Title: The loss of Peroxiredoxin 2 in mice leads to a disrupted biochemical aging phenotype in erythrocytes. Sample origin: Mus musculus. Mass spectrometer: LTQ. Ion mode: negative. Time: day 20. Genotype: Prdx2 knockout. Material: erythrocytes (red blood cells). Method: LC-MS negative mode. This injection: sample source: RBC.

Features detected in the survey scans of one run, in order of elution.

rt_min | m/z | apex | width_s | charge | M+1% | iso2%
4.91 | 221.3 | 4.0e3 | 2 | - | - | -
4.91 | 357.6 | 3.2e3 | 2 | - | - | -
4.91 | 489.1 | 3.0e3 | 4 | - | - | -
4.91 | 349.4 | 3.0e3 | 1 | - | - | -
4.91 | 607.7 | 2.8e3 | 3 | - | - | -
4.91 | 419.5 | 2.7e3 | 4 | - | - | -
4.91 | 350.8 | 2.4e3 | 4 | - | - | -
4.91 | 413.5 | 2.3e3 | 1 | - | - | -
4.91 | 652.8 | 2.2e3 | 3 | - | - | -
4.91 | 606.4 | 2.2e3 | 5 | - | - | -
4.91 | 411.5 | 1.9e3 | 3 | - | - | -
4.91 | 610.5 | 1.5e3 | 6 | - | - | -
4.92 | 440.5 | 7.5e3 | 5 | - | - | -
4.92 | 333.7 | 6.9e3 | 2 | - | - | -
4.92 | 415.5 | 6.6e3 | 2 | - | - | -
4.92 | 280.3 | 5.9e3 | 5 | - | - | -
4.92 | 231.1 | 5.1e3 | 12 | - | - | -
4.92 | 500.9 | 4.7e3 | 2 | - | - | -
4.92 | 343.2 | 4.6e3 | 1 | - | - | -
4.92 | 506.8 | 4.2e3 | 3 | - | - | -
4.92 | 430.0 | 3.9e3 | 4 | - | - | -
4.92 | 895.6 | 3.7e3 | 2 | - | - | -
4.92 | 355.0 | 3.4e3 | 5 | - | - | -
4.92 | 463.6 | 3.2e3 | 3 | - | - | -
4.92 | 367.6 | 3.1e3 | 2 | - | - | -
4.92 | 288.3 | 2.9e3 | 4 | - | - | -
4.92 | 461.2 | 2.9e3 | 5 | - | - | -
4.92 | 402.0 | 2.8e3 | 18 | - | - | -
4.92 | 472.4 | 2.7e3 | 2 | - | - | -
4.92 | 698.9 | 2.7e3 | 2 | - | - | -
4.92 | 808.1 | 2.7e3 | 2 | 1 | 61 | -
4.92 | 495.1 | 2.6e3 | 4 | - | - | -
4.92 | 623.2 | 2.6e3 | 2 | - | - | -
4.92 | 458.1 | 2.3e3 | 5 | - | - | -
4.92 | 658.3 | 2.2e3 | 3 | - | - | -
4.92 | 486.3 | 2.2e3 | 3 | - | - | -
4.92 | 390.2 | 2.2e3 | 5 | - | - | -
4.92 | 436.9 | 2.1e3 | 5 | - | - | -
4.92 | 822.0 | 1.8e3 | 4 | - | - | -
4.92 | 387.5 | 1.8e3 | 8 | - | - | -
4.92 | 483.1 | 1.7e3 | 3 | - | - | -
4.92 | 565.2 | 1.4e3 | 7 | - | - | -
4.92 | 250.4 | 1.5e4 | 3 | - | - | -
4.92 | 379.2 | 1.0e4 | 2 | - | - | -
4.92 | 249.5 | 7.3e3 | 4 | - | - | -
4.92 | 764.3 | 5.0e3 | 2 | - | - | -
4.92 | 377.5 | 4.8e3 | 2 | - | - | -
4.92 | 466.2 | 4.6e3 | 3 | - | - | -
4.92 | 508.0 | 4.5e3 | 1 | 1 | 35 | -
4.92 | 520.6 | 4.1e3 | 2 | - | - | -
4.92 | 432.6 | 4.0e3 | 3 | - | - | -
4.92 | 546.4 | 4.0e3 | 2 | - | - | -
4.92 | 586.3 | 3.8e3 | 2 | - | - | -
4.92 | 371.0 | 3.8e3 | 3 | - | - | -
4.92 | 560.3 | 3.7e3 | 4 | - | - | -
4.92 | 202.3 | 3.7e3 | 3 | - | - | -
4.92 | 247.1 | 3.6e3 | 3 | - | - | -
4.92 | 296.2 | 3.4e3 | 2 | - | - | -
4.92 | 288.8 | 3.3e3 | 2 | - | - | -
4.92 | 459.2 | 3.3e3 | 5 | - | - | -
4.92 | 490.7 | 3.1e3 | 3 | 1 | 44 | -
4.92 | 337.3 | 3.0e3 | 8 | - | - | -
4.92 | 470.9 | 3.0e3 | 3 | - | - | -
4.92 | 585.0 | 2.6e3 | 4 | - | - | -
4.92 | 498.5 | 2.6e3 | 2 | - | - | -
4.92 | 833.8 | 2.6e3 | 2 | - | - | -
4.92 | 287.6 | 2.5e3 | 3 | - | - | -
4.92 | 457.4 | 2.3e3 | 5 | - | - | -
4.92 | 975.5 | 2.0e3 | 4 | - | - | -
4.92 | 530.8 | 1.9e3 | 8 | - | - | -
4.92 | 693.7 | 1.9e3 | 2 | - | - | -
4.92 | 619.5 | 1.7e3 | 3 | - | - | -
4.92 | 548.4 | 1.4e3 | 5 | - | - | -
4.93 | 252.2 | 9.8e3 | 3 | - | - | -
4.93 | 398.7 | 5.4e3 | 4 | - | - | -
4.93 | 234.2 | 5.1e3 | 4 | - | - | -
4.93 | 329.5 | 5.1e3 | 3 | - | - | -
4.93 | 272.7 | 4.3e3 | 4 | - | - | -
4.93 | 478.3 | 4.2e3 | 4 | - | - | -
4.93 | 608.4 | 3.6e3 | 3 | - | - | -
4.93 | 373.7 | 3.3e3 | 4 | - | - | -
4.93 | 557.9 | 3.1e3 | 1 | - | - | -
4.93 | 290.0 | 2.9e3 | 2 | - | - | -
4.93 | 391.2 | 2.8e3 | 6 | - | - | -
4.93 | 748.3 | 2.6e3 | 2 | - | - | -
4.93 | 454.2 | 2.4e3 | 4 | - | - | -
4.93 | 386.2 | 2.4e3 | 12 | - | - | -
4.93 | 291.0 | 2.2e3 | 2 | - | - | -
4.93 | 460.6 | 2.2e3 | 4 | - | - | -
4.93 | 447.5 | 2.2e3 | 5 | - | - | -
4.93 | 670.2 | 2.1e3 | 3 | - | - | -
4.93 | 620.7 | 2.0e3 | 2 | - | - | -
4.93 | 688.3 | 2.0e3 | 2 | - | - | -
4.93 | 628.9 | 1.9e3 | 5 | - | - | -
4.93 | 481.3 | 1.9e3 | 6 | - | - | -
4.93 | 648.9 | 1.8e3 | 3 | - | - | -
4.93 | 656.8 | 1.8e3 | 4 | - | - | -
4.93 | 591.5 | 1.7e3 | 3 | - | - | -
4.93 | 710.8 | 1.5e3 | 4 | - | - | -
4.93 | 459.8 | 1.3e3 | 5 | - | - | -
4.94 | 302.9 | 5.3e3 | 2 | - | - | -
4.94 | 286.7 | 4.8e3 | 3 | - | - | -
4.94 | 413.0 | 3.6e3 | 1 | 1 | 29 | -
4.94 | 336.5 | 3.5e3 | 2 | - | - | -
4.94 | 304.0 | 3.5e3 | 3 | - | - | -
4.94 | 796.3 | 2.2e3 | 3 | - | - | -
4.94 | 563.4 | 2.0e3 | 5 | - | - | -
4.94 | 468.7 | 2.0e3 | 19 | - | - | -
4.94 | 403.3 | 1.9e3 | 5 | - | - | -
4.94 | 534.6 | 1.6e3 | 16 | - | - | -
4.94 | 409.7 | 1.6e3 | 8 | - | - | -
4.94 | 407.6 | 1.6e3 | 7 | - | - | -
4.94 | 830.1 | 1.5e3 | 3 | - | - | -
4.95 | 372.6 | 5.6e3 | 3 | - | - | -
4.95 | 274.4 | 3.1e3 | 5 | - | - | -
4.95 | 501.6 | 2.5e3 | 4 | - | - | -
4.95 | 422.2 | 2.1e3 | 4 | - | - | -
4.95 | 443.0 | 2.0e3 | 4 | - | - | -
4.95 | 586.9 | 1.8e3 | 3 | - | - | -
4.95 | 630.2 | 1.5e3 | 3 | - | - | -
4.95 | 106.1 | 1.4e4 | 5 | - | - | -
4.95 | 406.0 | 2.9e3 | 5 | - | - | -
4.95 | 367.4 | 2.5e3 | 8 | - | - | -
4.95 | 523.9 | 2.2e3 | 2 | - | - | -
4.95 | 666.3 | 1.3e3 | 3 | - | - | -
4.96 | 311.2 | 1.2e4 | 3 | - | - | -
4.96 | 360.2 | 8.3e3 | 2 | 1 | 34 | -
4.96 | 356.7 | 5.4e3 | 6 | - | - | -
4.96 | 502.2 | 4.1e3 | 5 | 1 | 42 | -
4.96 | 160.2 | 3.7e3 | 12 | - | - | -
4.96 | 404.2 | 3.5e3 | 4 | - | - | -
4.96 | 310.4 | 3.4e3 | 6 | - | - | -
4.96 | 335.3 | 3.2e3 | 3 | - | - | -
4.96 | 396.8 | 2.9e3 | 1 | - | - | -
4.96 | 359.2 | 2.7e3 | 4 | - | - | -
4.96 | 604.1 | 2.1e3 | 3 | - | - | -
4.96 | 395.1 | 1.5e3 | 2 | - | - | -
4.96 | 482.6 | 1.5e3 | 3 | - | - | -
4.96 | 654.3 | 1.4e3 | 3 | - | - | -
4.97 | 808.0 | 3.8e3 | 2 | - | - | -
4.97 | 343.4 | 2.1e3 | 4 | - | - | -
4.97 | 434.3 | 1.9e3 | 5 | - | - | -
4.97 | 441.8 | 1.9e3 | 5 | - | - | -
4.97 | 393.8 | 1.6e3 | 6 | - | - | -
4.97 | 510.9 | 1.6e3 | 3 | - | - | -
4.97 | 708.6 | 1.3e3 | 3 | - | - | -
4.97 | 372.2 | 3.4e3 | 2 | - | - | -
4.97 | 480.3 | 2.9e3 | 8 | - | - | -
4.97 | 456.3 | 2.3e3 | 5 | - | - | -
4.97 | 462.9 | 2.0e3 | 4 | - | - | -
4.97 | 504.6 | 1.9e3 | 3 | - | - | -
4.97 | 558.9 | 1.9e3 | 3 | - | - | -
4.97 | 490.1 | 1.8e3 | 3 | - | - | -
4.97 | 691.9 | 1.6e3 | 3 | - | - | -
4.97 | 455.3 | 1.3e3 | 3 | - | - | -
4.98 | 399.1 | 7.7e3 | 2 | 1 | 39 | -
4.98 | 387.2 | 3.5e3 | 2 | - | - | -
4.98 | 374.8 | 2.8e3 | 4 | - | - | -
4.98 | 290.4 | 2.4e3 | 5 | - | - | -
4.98 | 355.4 | 1.8e3 | 3 | - | - | -
4.98 | 507.3 | 1.7e3 | 7 | - | - | -
4.99 | 345.1 | 5.2e3 | 2 | - | - | -
4.99 | 325.3 | 4.8e3 | 10 | - | - | -
4.99 | 397.3 | 2.7e3 | 3 | - | - | -
4.99 | 274.1 | 2.4e3 | 4 | - | - | -
4.99 | 444.4 | 2.0e3 | 9 | - | - | -
4.99 | 366.5 | 2.0e3 | 2 | - | - | -
4.99 | 529.5 | 1.4e3 | 5 | - | - | -
4.99 | 873.2 | 1.3e3 | 3 | - | - | -
5.00 | 412.4 | 3.1e3 | 1 | - | - | -
5.00 | 354.6 | 1.9e3 | 4 | - | - | -
5.00 | 552.7 | 1.3e3 | 4 | - | - | -
5.00 | 449.2 | 7.3e3 | 3 | - | - | -
5.00 | 363.2 | 3.6e3 | 7 | - | - | -
5.00 | 658.8 | 1.8e3 | 3 | - | - | -
5.00 | 809.0 | 1.6e3 | 2 | - | - | -
5.00 | 653.1 | 1.6e3 | 3 | - | - | -
5.00 | 489.5 | 1.4e3 | 4 | - | - | -
5.01 | 228.3 | 7.1e3 | 10 | - | - | -
5.01 | 174.4 | 5.3e3 | 5 | - | - | -
5.01 | 718.4 | 1.6e3 | 3 | - | - | -
5.02 | 266.4 | 9.9e3 | 3 | - | - | -
5.02 | 504.1 | 8.5e3 | 3 | 1 | 32 | 16
5.02 | 226.2 | 6.1e3 | 3 | - | - | -
5.02 | 398.7 | 3.5e3 | 1 | - | - | -
5.02 | 389.0 | 3.1e3 | 4 | - | - | -
5.03 | 106.0 | 1.1e4 | 3 | - | - | -
5.03 | 337.2 | 3.5e3 | 4 | - | - | -
5.03 | 140.4 | 3.0e3 | 10 | - | - | -
5.03 | 359.5 | 2.8e3 | 7 | - | - | -
5.03 | 248.2 | 2.6e3 | 4 | - | - | -
5.03 | 821.1 | 2.1e3 | 6 | - | - | -
5.03 | 526.3 | 1.3e3 | 9 | - | - | -
5.03 | 343.2 | 3.1e3 | 4 | - | - | -
5.03 | 497.3 | 2.2e3 | 4 | - | - | -
5.03 | 348.3 | 2.1e3 | 3 | - | - | -
5.03 | 396.3 | 2.0e3 | 8 | - | - | -
5.03 | 369.6 | 1.6e3 | 11 | - | - | -
5.04 | 341.2 | 3.7e3 | 4 | - | - | -
5.04 | 406.6 | 3.5e3 | 1 | - | - | -
5.04 | 490.5 | 2.3e3 | 4 | 1 | 41 | -
5.04 | 321.7 | 1.6e3 | 4 | - | - | -
5.05 | 344.2 | 5.2e3 | 2 | - | - | -
5.05 | 633.9 | 2.9e3 | 3 | - | - | -
5.05 | 408.7 | 2.3e3 | 5 | - | - | -
5.05 | 349.2 | 2.2e3 | 4 | - | - | -
5.05 | 368.5 | 1.7e3 | 4 | - | - | -
5.05 | 436.2 | 1.6e3 | 5 | - | - | -
5.05 | 484.7 | 1.6e3 | 3 | - | - | -
5.06 | 758.2 | 2.1e3 | 3 | - | - | -
5.06 | 684.3 | 1.5e3 | 3 | - | - | -
5.06 | 479.7 | 1.5e3 | 8 | - | - | -
5.06 | 674.4 | 1.4e3 | 6 | - | - | -
5.06 | 447.3 | 1.4e4 | 2 | 1 | 32 | -
5.06 | 326.4 | 4.3e3 | 4 | - | - | -
5.06 | 156.2 | 4.0e3 | 3 | - | - | -
5.06 | 490.9 | 2.5e3 | 6 | - | - | -
5.06 | 454.2 | 1.9e3 | 8 | - | - | -
5.06 | 530.3 | 1.9e3 | 7 | - | - | -
5.06 | 470.3 | 1.8e3 | 3 | - | - | -
5.06 | 498.4 | 1.4e3 | 9 | - | - | -
5.07 | 510.2 | 5.5e3 | 2 | 1 | 24 | -
5.07 | 392.6 | 3.8e3 | 10 | - | - | -
5.07 | 512.5 | 2.5e3 | 5 | - | - | -
5.07 | 276.1 | 2.4e3 | 3 | - | - | -
5.07 | 736.6 | 1.7e3 | 7 | - | - | -
5.07 | 544.4 | 1.5e3 | 3 | - | - | -
5.08 | 449.2 | 6.0e3 | 2 | 1 | 32 | -
5.08 | 268.4 | 5.1e3 | 7 | - | - | -
5.08 | 401.2 | 5.0e3 | 2 | - | - | -
5.08 | 648.2 | 4.7e3 | 2 | 1 | 40 | -
5.08 | 404.2 | 3.3e3 | 4 | - | - | -
5.08 | 428.7 | 3.2e3 | 2 | - | - | -
5.08 | 427.6 | 2.9e3 | 4 | - | - | -
5.08 | 322.6 | 2.8e3 | 7 | - | - | -
5.08 | 875.5 | 1.9e3 | 9 | 1 | 56 | -
5.08 | 394.3 | 1.7e3 | 8 | - | - | -
5.08 | 421.3 | 1.6e3 | 4 | - | - | -
5.08 | 403.2 | 5.3e3 | 5 | - | - | -
5.08 | 463.3 | 1.5e3 | 3 | - | - | -
5.08 | 518.4 | 1.4e3 | 5 | - | - | -
5.09 | 266.4 | 1.6e4 | 2 | - | - | -
5.09 | 373.2 | 8.4e3 | 3 | - | - | -
5.09 | 218.3 | 5.0e3 | 2 | - | - | -
5.09 | 374.1 | 4.1e3 | 3 | - | - | -
5.09 | 300.2 | 3.5e3 | 3 | - | - | -
5.09 | 398.6 | 2.7e3 | 3 | - | - | -
5.09 | 472.7 | 2.1e3 | 5 | - | - | -
5.09 | 263.5 | 1.6e3 | 3 | - | - | -
5.09 | 260.2 | 1.6e3 | 5 | - | - | -
5.09 | 650.1 | 1.5e3 | 4 | - | - | -
5.09 | 872.0 | 1.3e3 | 4 | - | - | -
5.10 | 545.4 | 1.3e3 | 12 | - | - | -
5.10 | 901.4 | 1.3e3 | 1 | - | - | -
5.11 | 206.3 | 1.2e4 | 2 | - | - | -
5.11 | 274.2 | 5.4e3 | 3 | - | - | -
5.11 | 371.1 | 3.9e3 | 5 | - | - | -
5.11 | 426.7 | 3.2e3 | 4 | - | - | -
5.11 | 436.7 | 2.1e3 | 3 | - | - | -
5.11 | 737.7 | 1.6e3 | 3 | - | - | -
5.11 | 849.4 | 1.3e3 | 6 | - | - | -
5.11 | 144.3 | 8.8e3 | 7 | - | - | -
5.11 | 377.3 | 7.1e3 | 5 | - | - | -
5.11 | 374.5 | 6.0e3 | 2 | - | - | -
5.11 | 832.0 | 5.8e3 | 6 | - | - | -
5.11 | 834.1 | 4.7e3 | 4 | 1 | 40 | 25
5.11 | 344.3 | 4.6e3 | 3 | - | - | -
5.11 | 348.6 | 4.2e3 | 2 | - | - | -
5.11 | 351.1 | 4.1e3 | 3 | - | - | -
5.11 | 440.6 | 4.0e3 | 5 | - | - | -
5.11 | 289.2 | 2.4e3 | 3 | - | - | -
5.11 | 874.1 | 2.4e3 | 3 | - | - | -
5.11 | 467.4 | 2.1e3 | 3 | - | - | -
5.11 | 525.4 | 1.5e3 | 7 | - | - | -
5.11 | 466.4 | 1.4e3 | 5 | - | - | -
5.11 | 692.3 | 1.4e3 | 3 | - | - | -
5.11 | 816.5 | 1.4e3 | 3 | - | - | -
5.11 | 862.3 | 1.3e3 | 6 | - | - | -
5.12 | 335.1 | 1.3e4 | 3 | - | - | -
5.12 | 337.1 | 8.1e3 | 2 | - | - | -
5.12 | 336.1 | 6.2e3 | 4 | - | - | -
5.12 | 728.3 | 3.6e3 | 2 | - | - | -
5.12 | 879.5 | 2.0e3 | 3 | - | - | -
5.12 | 777.9 | 1.8e3 | 5 | - | - | -
5.12 | 543.6 | 1.6e3 | 3 | - | - | -
5.12 | 871.1 | 1.6e3 | 3 | - | - | -
5.12 | 514.6 | 1.5e3 | 6 | - | - | -
5.12 | 508.4 | 1.3e3 | 7 | - | - | -
5.13 | 414.5 | 3.6e3 | 4 | - | - | -
5.13 | 524.9 | 3.2e3 | 4 | - | - | -
5.13 | 528.4 | 2.8e3 | 2 | 1 | 42 | -
5.13 | 372.0 | 2.7e3 | 4 | - | - | -
5.13 | 842.2 | 1.7e3 | 6 | - | - | -
5.13 | 495.2 | 1.6e3 | 5 | - | - | -
5.13 | 357.1 | 1.4e4 | 2 | - | - | -
5.13 | 443.5 | 2.7e3 | 4 | - | - | -
5.13 | 734.3 | 1.7e3 | 3 | - | - | -
5.13 | 857.5 | 1.6e3 | 7 | - | - | -
5.13 | 835.4 | 1.6e3 | 3 | - | - | -
5.14 | 364.0 | 1.2e4 | 5 | - | - | -
5.14 | 292.2 | 7.7e3 | 4 | - | - | -
5.14 | 412.5 | 6.1e3 | 2 | - | - | -
5.14 | 394.7 | 5.2e3 | 4 | - | - | -
5.14 | 712.3 | 3.5e3 | 2 | 1 | 46 | -
5.14 | 658.8 | 2.2e3 | 3 | - | - | -
5.14 | 845.2 | 2.1e3 | 4 | 1 | 75 | -
5.14 | 468.3 | 1.6e3 | 6 | - | - | -
5.14 | 792.2 | 1.6e3 | 7 | - | - | -
5.14 | 458.0 | 1.6e3 | 3 | - | - | -
5.14 | 802.4 | 1.3e3 | 5 | - | - | -
5.15 | 362.3 | 1.1e4 | 3 | - | - | -
5.15 | 389.4 | 1.0e4 | 2 | - | - | -
5.15 | 370.6 | 9.4e3 | 3 | - | - | -
5.15 | 403.4 | 4.7e3 | 3 | - | - | -
5.15 | 779.2 | 3.3e3 | 3 | - | - | -
5.15 | 501.3 | 3.2e3 | 3 | - | - | -
5.15 | 438.3 | 2.5e3 | 3 | - | - | -
5.15 | 540.5 | 2.3e3 | 4 | - | - | -
5.16 | 285.3 | 1.2e4 | 2 | - | - | -
5.16 | 833.1 | 3.4e3 | 8 | - | - | -
5.16 | 470.5 | 3.3e3 | 3 | - | - | -
5.16 | 396.4 | 2.8e3 | 3 | - | - | -
5.16 | 847.3 | 2.3e3 | 4 | - | - | -
5.16 | 557.4 | 2.1e3 | 4 | - | - | -
5.16 | 576.2 | 2.0e3 | 6 | - | - | -
5.16 | 432.2 | 7.0e3 | 4 | - | - | -
5.16 | 398.5 | 4.4e3 | 3 | - | - | -
5.16 | 452.4 | 1.7e3 | 6 | - | - | -
5.16 | 349.1 | 1.7e3 | 2 | - | - | -
5.16 | 449.1 | 1.6e3 | 2 | - | - | -
5.16 | 499.1 | 1.4e3 | 3 | - | - | -
5.16 | 663.0 | 1.3e3 | 3 | - | - | -
5.17 | 335.5 | 2.7e3 | 6 | - | - | -
5.17 | 494.2 | 2.1e3 | 9 | - | - | -
5.17 | 455.0 | 2.1e3 | 4 | - | - | -
5.17 | 527.3 | 1.4e3 | 3 | - | - | -
5.18 | 266.4 | 1.5e4 | 2 | - | - | -
5.18 | 291.2 | 1.2e4 | 5 | - | - | -
5.18 | 726.3 | 8.7e3 | 3 | - | - | -
5.18 | 265.3 | 7.4e3 | 3 | - | - | -
5.18 | 274.8 | 5.0e3 | 4 | - | - | -
5.18 | 304.4 | 4.5e3 | 3 | - | - | -
5.18 | 580.3 | 2.9e3 | 3 | - | - | -
5.18 | 459.7 | 2.8e3 | 6 | - | - | -
5.18 | 506.2 | 1.9e3 | 3 | - | - | -
5.18 | 575.4 | 1.3e3 | 3 | - | - | -
5.18 | 430.1 | 8.5e3 | 2 | - | - | -
5.18 | 489.6 | 5.3e3 | 2 | - | - | -
5.18 | 439.4 | 3.7e3 | 8 | - | - | -
5.18 | 756.2 | 3.0e3 | 3 | - | - | -
5.18 | 420.7 | 2.8e3 | 6 | - | - | -
5.18 | 728.3 | 2.6e3 | 6 | - | - | -
5.18 | 488.6 | 2.6e3 | 3 | - | - | -
5.18 | 514.0 | 2.2e3 | 2 | - | - | -
5.18 | 714.4 | 2.0e3 | 3 | - | - | -
5.18 | 902.0 | 1.9e3 | 6 | - | - | -
5.19 | 457.4 | 6.2e3 | 2 | - | - | -
5.19 | 486.4 | 4.0e3 | 2 | - | - | -
5.19 | 140.2 | 3.6e3 | 16 | - | - | -
5.19 | 510.7 | 1.9e3 | 1 | - | - | -
5.19 | 758.1 | 1.6e3 | 3 | - | - | -
5.19 | 848.4 | 1.6e3 | 5 | - | - | -
5.19 | 552.4 | 1.6e3 | 5 | - | - | -
5.20 | 305.2 | 1.3e4 | 2 | - | - | -
5.20 | 464.9 | 1.2e4 | 2 | - | - | -
5.20 | 306.3 | 4.6e3 | 5 | - | - | -
5.20 | 513.3 | 3.3e3 | 5 | - | - | -
5.20 | 548.5 | 2.3e3 | 7 | - | - | -
5.20 | 921.3 | 2.1e3 | 2 | - | - | -
5.20 | 584.0 | 2.0e3 | 3 | - | - | -
5.20 | 515.0 | 1.7e3 | 3 | - | - | -
5.21 | 221.3 | 1.0e4 | 2 | - | - | -
5.21 | 385.1 | 8.3e3 | 2 | - | - | -
5.21 | 462.5 | 7.7e3 | 5 | - | - | -
5.21 | 413.4 | 6.8e3 | 4 | - | - | -
5.21 | 411.2 | 5.5e3 | 2 | - | - | -
5.21 | 259.2 | 4.3e3 | 5 | - | - | -
5.21 | 414.4 | 3.7e3 | 4 | - | - | -
5.21 | 437.3 | 2.8e3 | 4 | - | - | -
5.21 | 524.5 | 2.0e3 | 4 | - | - | -
5.21 | 522.4 | 1.5e3 | 6 | - | - | -
5.21 | 424.8 | 1.2e4 | 3 | - | - | -
5.21 | 384.4 | 6.3e3 | 5 | - | - | -
5.21 | 415.3 | 5.5e3 | 5 | - | - | -
5.21 | 585.7 | 3.5e3 | 2 | - | - | -
5.21 | 877.9 | 2.6e3 | 4 | - | - | -
5.21 | 809.2 | 2.4e3 | 6 | - | - | -
5.21 | 564.3 | 2.0e3 | 5 | - | - | -
5.22 | 426.4 | 7.9e3 | 3 | - | - | -
5.22 | 463.1 | 6.7e3 | 5 | - | - | -
5.22 | 245.1 | 5.2e3 | 7 | - | - | -
5.22 | 252.6 | 4.3e3 | 3 | - | - | -
5.22 | 678.2 | 3.6e3 | 2 | - | - | -
5.22 | 769.8 | 3.3e3 | 2 | - | - | -
5.22 | 246.2 | 3.0e3 | 6 | - | - | -
5.22 | 790.9 | 3.0e3 | 4 | - | - | -
5.22 | 436.0 | 2.7e3 | 7 | - | - | -
5.22 | 901.3 | 2.4e3 | 2 | - | - | -
5.22 | 842.3 | 2.4e3 | 2 | - | - | -
5.22 | 625.5 | 2.2e3 | 3 | - | - | -
